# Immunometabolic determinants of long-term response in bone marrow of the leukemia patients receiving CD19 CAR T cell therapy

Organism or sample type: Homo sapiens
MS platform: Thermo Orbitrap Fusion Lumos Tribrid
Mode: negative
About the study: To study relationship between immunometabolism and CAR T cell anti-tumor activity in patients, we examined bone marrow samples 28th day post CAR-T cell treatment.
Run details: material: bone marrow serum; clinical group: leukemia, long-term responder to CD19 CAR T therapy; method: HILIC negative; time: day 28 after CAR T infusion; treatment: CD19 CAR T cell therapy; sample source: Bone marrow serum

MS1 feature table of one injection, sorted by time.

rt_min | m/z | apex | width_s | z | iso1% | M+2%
1.64 | 761.5819 | 1.2e5 | 16 | - | - | -
1.64 | 237.0767 | 9.3e4 | 4 | - | - | -
1.64 | 445.3331 | 7.3e4 | 4 | - | - | -
1.65 | 580.3625 | 4.4e5 | 29 | - | - | -
1.65 | 173.0204 | 1.9e5 | 3 | - | - | -
1.66 | 185.0932 | 5.4e5 | 5 | - | - | -
1.66 | 192.0667 | 1.7e5 | 6 | - | - | -
1.66 | 221.0819 | 1.7e5 | 8 | - | - | -
1.66 | 224.0738 | 1.4e5 | 13 | - | - | -
1.66 | 167.0825 | 1.1e5 | 5 | - | - | -
1.67 | 386.1726 | 7.5e5 | 14 | - | - | -
1.67 | 172.0880 | 7.2e5 | 12 | 1 | 12 | -
1.67 | 216.0778 | 7.1e5 | 11 | - | - | -
1.67 | 504.3101 | 2.1e5 | 27 | - | - | -
1.67 | 232.5609 | 9.8e4 | 13 | - | - | -
1.67 | 239.0804 | 9.0e4 | 4 | - | - | -
1.67 | 284.2232 | 9.0e4 | 8 | - | - | -
1.67 | 224.0746 | 7.4e4 | 5 | - | - | -
1.67 | 591.3914 | 7.0e4 | 2 | - | - | -
1.67 | 317.1754 | 6.5e4 | 4 | - | - | -
1.68 | 583.3819 | 1.9e5 | 26 | - | - | -
1.68 | 145.0142 | 1.7e5 | 8 | - | - | -
1.68 | 239.5770 | 1.6e5 | 13 | - | - | -
1.68 | 279.0791 | 9.0e4 | 11 | - | - | -
1.68 | 297.1342 | 8.7e4 | 3 | - | - | -
1.68 | 256.0591 | 2.7e5 | 7 | - | - | -
1.68 | 178.2982 | 1.2e5 | 10 | - | - | -
1.69 | 669.3902 | 1.0e5 | 6 | - | - | -
1.69 | 650.4047 | 8.3e4 | 9 | - | - | -
1.70 | 195.0663 | 1.1e6 | 6 | 1 | 10 | -
1.70 | 159.1027 | 9.0e5 | 30 | 1 | 11 | -
1.70 | 143.0714 | 3.5e5 | 27 | - | - | -
1.70 | 263.0231 | 3.5e5 | 10 | - | - | -
1.70 | 341.9661 | 2.4e5 | 38 | - | - | -
1.70 | 445.1906 | 1.8e5 | 14 | - | - | -
1.70 | 602.3473 | 1.7e5 | 22 | - | - | -
1.70 | 253.1347 | 1.6e5 | 40 | - | - | -
1.70 | 581.3662 | 1.6e5 | 18 | - | - | -
1.70 | 465.3589 | 1.0e5 | 15 | - | - | -
1.70 | 288.0400 | 9.3e4 | 10 | - | - | -
1.70 | 269.6282 | 9.0e4 | 12 | - | - | -
1.70 | 308.1140 | 8.2e4 | 7 | - | - | -
1.70 | 505.3136 | 7.0e4 | 10 | - | - | -
1.71 | 530.3024 | 1.4e5 | 40 | - | - | -
1.71 | 265.0304 | 7.4e4 | 11 | - | - | -
1.72 | 112.0153 | 3.8e5 | 27 | - | - | -
1.72 | 179.0381 | 3.3e5 | 47 | - | - | -
1.72 | 186.1217 | 1.7e5 | 17 | - | - | -
1.72 | 612.2622 | 6.9e4 | 5 | - | - | -
1.73 | 393.6064 | 1.0e5 | 12 | - | - | -
1.73 | 381.1768 | 9.8e4 | 5 | - | - | -
1.73 | 129.0665 | 9.1e4 | 12 | - | - | -
1.74 | 281.1759 | 9.8e5 | 16 | - | - | -
1.74 | 424.0438 | 2.4e5 | 9 | - | - | -
1.74 | 346.0272 | 2.2e5 | 9 | - | - | -
1.74 | 91.0553 | 1.5e5 | 11 | - | - | -
1.74 | 239.1653 | 1.2e5 | 12 | - | - | -
1.75 | 155.0615 | 7.4e5 | 24 | 1 | 14 | -
1.75 | 239.5870 | 1.3e5 | 26 | - | - | -
1.75 | 462.0960 | 7.9e4 | 9 | - | - | -
1.75 | 348.0240 | 7.7e4 | 7 | - | - | -
1.75 | 507.2238 | 7.1e4 | 10 | - | - | -
1.76 | 134.0610 | 1.5e5 | 9 | - | - | -
1.76 | 193.1598 | 6.9e4 | 3 | - | - | -
1.76 | 240.0592 | 6.5e4 | 6 | - | - | -
1.77 | 225.0768 | 1.8e5 | 7 | - | - | -
1.77 | 83.0251 | 1.7e5 | 19 | - | - | -
1.77 | 539.0312 | 1.4e5 | 10 | - | - | -
1.77 | 440.1136 | 1.4e5 | 9 | - | - | -
1.77 | 379.5909 | 1.3e5 | 15 | - | - | -
1.77 | 392.0537 | 1.1e5 | 6 | - | - | -
1.77 | 116.0717 | 1.0e5 | 64 | - | - | -
1.78 | 427.9864 | 3.3e5 | 9 | 1 | 23 | -
1.78 | 160.9373 | 2.4e5 | 7 | - | - | -
1.78 | 282.1792 | 1.6e5 | 15 | - | - | -
1.78 | 214.1448 | 1.3e5 | 9 | - | - | -
1.78 | 271.0936 | 1.1e5 | 7 | - | - | -
1.78 | 144.0493 | 8.2e4 | 15 | - | - | -
1.79 | 125.0356 | 2.5e5 | 8 | - | - | -
1.79 | 144.0505 | 1.0e5 | 14 | - | - | -
1.79 | 114.9898 | 6.9e4 | 40 | - | - | -
1.80 | 141.0458 | 6.8e4 | 16 | - | - | -
1.81 | 167.1077 | 7.8e4 | 13 | - | - | -
1.82 | 241.0870 | 8.3e5 | 8 | 1 | 16 | -
1.82 | 394.0563 | 1.0e5 | 6 | - | - | -
1.82 | 212.1292 | 8.0e4 | 6 | - | - | -
1.82 | 226.1450 | 6.8e4 | 31 | - | - | -
1.83 | 331.0608 | 5.3e5 | 7 | 1 | 16 | -
1.83 | 279.1589 | 2.8e5 | 17 | - | - | -
1.83 | 185.9625 | 7.4e4 | 40 | - | - | -
1.83 | 158.9351 | 6.5e4 | 4 | - | - | -
1.83 | 160.9373 | 2.7e5 | 5 | - | - | -
1.83 | 194.9886 | 9.8e4 | 42 | - | - | -
1.83 | 367.0373 | 8.1e4 | 6 | - | - | -
1.83 | 429.1958 | 6.9e4 | 12 | - | - | -
1.84 | 95.9523 | 2.2e5 | 10 | - | - | -
1.84 | 207.1026 | 7.6e4 | 7 | - | - | -
1.84 | 461.1239 | 6.9e4 | 4 | - | - | -
1.85 | 471.2426 | 7.4e4 | 22 | - | - | -
1.86 | 151.0513 | 6.1e5 | 9 | 1 | 8 | -
1.86 | 513.2896 | 2.1e5 | 15 | - | - | -
1.86 | 268.9973 | 1.7e5 | 11 | - | - | -
1.86 | 249.1861 | 6.8e4 | 7 | - | - | -
1.87 | 163.0401 | 4.2e5 | 25 | 1 | 16 | -
1.88 | 168.0567 | 9.0e4 | 39 | - | - | -
1.89 | 291.1601 | 3.8e5 | 16 | 1 | 17 | -
1.89 | 211.0724 | 3.5e5 | 9 | - | - | -
1.89 | 113.0972 | 2.6e5 | 9 | - | - | -
1.89 | 463.3070 | 1.5e5 | 22 | 1 | 47 | -
1.89 | 245.1143 | 6.9e4 | 9 | - | - | -
1.90 | 296.0852 | 4.6e5 | 14 | 1 | 14 | -
1.90 | 119.0349 | 4.4e5 | 96 | - | - | -
1.90 | 102.0097 | 1.9e5 | 4 | - | - | -
1.90 | 216.8537 | 1.6e5 | 29 | - | - | -
1.90 | 93.0094 | 1.3e5 | 6 | - | - | -
1.90 | 313.1195 | 7.0e4 | 11 | - | - | -
1.90 | 381.2073 | 6.8e4 | 12 | - | - | -
1.91 | 118.9327 | 1.4e5 | 50 | - | - | -
1.91 | 355.1586 | 1.4e5 | 16 | - | - | -
1.91 | 132.9234 | 1.1e5 | 52 | - | - | -
1.91 | 179.0561 | 9.8e4 | 9 | - | - | -
1.91 | 158.9350 | 7.6e4 | 14 | - | - | -
1.92 | 83.0138 | 8.4e4 | 15 | - | - | -
1.93 | 279.0987 | 3.2e5 | 46 | 1 | 17 | -
1.93 | 122.0328 | 1.4e5 | 37 | - | - | -
1.93 | 285.8879 | 1.2e5 | 35 | - | - | -
1.93 | 317.1758 | 1.1e5 | 18 | - | - | -
1.94 | 171.0564 | 4.9e5 | 39 | - | - | -
1.94 | 220.0809 | 1.0e5 | 33 | - | - | -
1.94 | 157.1234 | 7.4e4 | 31 | - | - | -
1.96 | 164.0353 | 2.1e5 | 11 | - | - | -
1.96 | 223.0976 | 8.2e4 | 25 | - | - | -
1.96 | 349.1408 | 6.5e4 | 13 | - | - | -
1.97 | 223.1340 | 3.2e5 | 20 | - | - | -
1.97 | 257.0780 | 1.7e5 | 10 | - | - | -
1.97 | 147.0299 | 1.4e5 | 21 | - | - | -
1.97 | 347.1714 | 9.8e4 | 19 | - | - | -
1.97 | 129.0683 | 9.7e4 | 13 | - | - | -
1.97 | 143.0614 | 7.7e4 | 35 | - | - | -
1.99 | 341.2335 | 7.7e4 | 39 | - | - | -
2.00 | 219.0775 | 7.3e5 | 49 | - | - | -
2.00 | 101.0608 | 5.3e5 | 18 | - | - | -
2.00 | 389.0914 | 2.7e5 | 18 | - | - | -
2.00 | 225.0436 | 6.6e4 | 13 | - | - | -
2.01 | 173.0440 | 8.9e4 | 28 | - | - | -
2.01 | 159.0564 | 8.0e4 | 43 | - | - | -
2.02 | 298.0150 | 1.0e6 | 19 | - | - | -
2.02 | 211.0588 | 9.5e5 | 36 | - | - | -
2.02 | 625.3929 | 1.8e5 | 18 | - | - | -
2.02 | 228.9808 | 1.7e5 | 32 | - | - | -
2.02 | 300.0845 | 9.3e4 | 21 | - | - | -
2.02 | 375.0370 | 7.4e4 | 9 | - | - | -
2.03 | 648.3896 | 1.2e5 | 20 | - | - | -
2.03 | 296.0205 | 7.3e4 | 12 | - | - | -
2.03 | 445.2219 | 6.5e4 | 9 | - | - | -
2.04 | 111.0200 | 7.2e5 | 9 | - | - | -
2.04 | 650.4046 | 8.6e4 | 18 | - | - | -
2.04 | 265.0305 | 8.4e4 | 14 | - | - | -
2.04 | 172.0598 | 7.0e4 | 14 | - | - | -
2.04 | 248.9603 | 6.8e4 | 11 | - | - | -
2.05 | 299.0168 | 1.6e5 | 17 | - | - | -
2.05 | 268.9735 | 1.3e5 | 20 | - | - | -
2.05 | 297.0746 | 1.1e5 | 14 | - | - | -
2.06 | 212.0622 | 9.1e4 | 35 | - | - | -
2.06 | 261.1344 | 8.3e4 | 13 | - | - | -
2.07 | 172.0404 | 7.1e5 | 56 | - | - | -
2.07 | 624.3894 | 4.2e5 | 21 | - | - | -
2.07 | 187.0144 | 1.9e5 | 20 | - | - | -
2.07 | 138.0196 | 1.7e5 | 245 | - | - | -
2.07 | 85.0659 | 1.4e5 | 18 | - | - | -
2.07 | 289.1058 | 7.9e4 | 18 | - | - | -
2.08 | 652.4206 | 1.2e5 | 19 | - | - | -
2.08 | 199.1088 | 1.1e5 | 12 | - | - | -
2.08 | 353.1995 | 6.6e4 | 6 | - | - | -
2.09 | 243.1602 | 6.0e5 | 26 | 1 | 14 | -
2.09 | 307.1036 | 2.9e5 | 11 | - | - | -
2.09 | 176.0353 | 1.2e5 | 41 | - | - | -
2.10 | 217.1081 | 7.7e4 | 41 | - | - | -
2.10 | 612.2620 | 7.7e4 | 26 | - | - | -
2.11 | 232.5610 | 7.5e4 | 18 | - | - | -
2.12 | 267.0850 | 2.8e5 | 18 | - | - | -
2.12 | 216.0335 | 1.8e5 | 14 | - | - | -
2.12 | 145.0407 | 7.4e4 | 29 | - | - | -
2.13 | 132.0454 | 3.6e5 | 25 | - | - | -
2.13 | 265.9469 | 8.9e4 | 41 | - | - | -
2.13 | 338.2702 | 7.8e4 | 8 | - | - | -
2.15 | 341.1429 | 1.1e5 | 21 | - | - | -
2.15 | 610.3736 | 1.0e5 | 13 | - | - | -
2.15 | 98.9490 | 7.0e4 | 18 | - | - | -
2.16 | 431.2109 | 1.2e5 | 20 | - | - | -
2.16 | 407.2807 | 1.1e5 | 18 | - | - | -
2.17 | 285.9999 | 1.0e6 | 247 | - | - | -
2.17 | 123.9020 | 1.2e5 | 24 | - | - | -
2.19 | 316.1469 | 4.2e5 | 17 | 1 | 19 | -
2.19 | 263.9498 | 2.6e5 | 30 | - | - | -
2.19 | 275.1075 | 2.4e5 | 17 | - | - | -
2.19 | 288.0186 | 7.3e4 | 6 | - | - | -
2.19 | 329.1526 | 6.7e4 | 29 | - | - | -
2.20 | 420.1581 | 9.1e5 | 17 | 1 | 25 | -
2.20 | 405.2650 | 3.2e5 | 11 | 1 | 29 | -
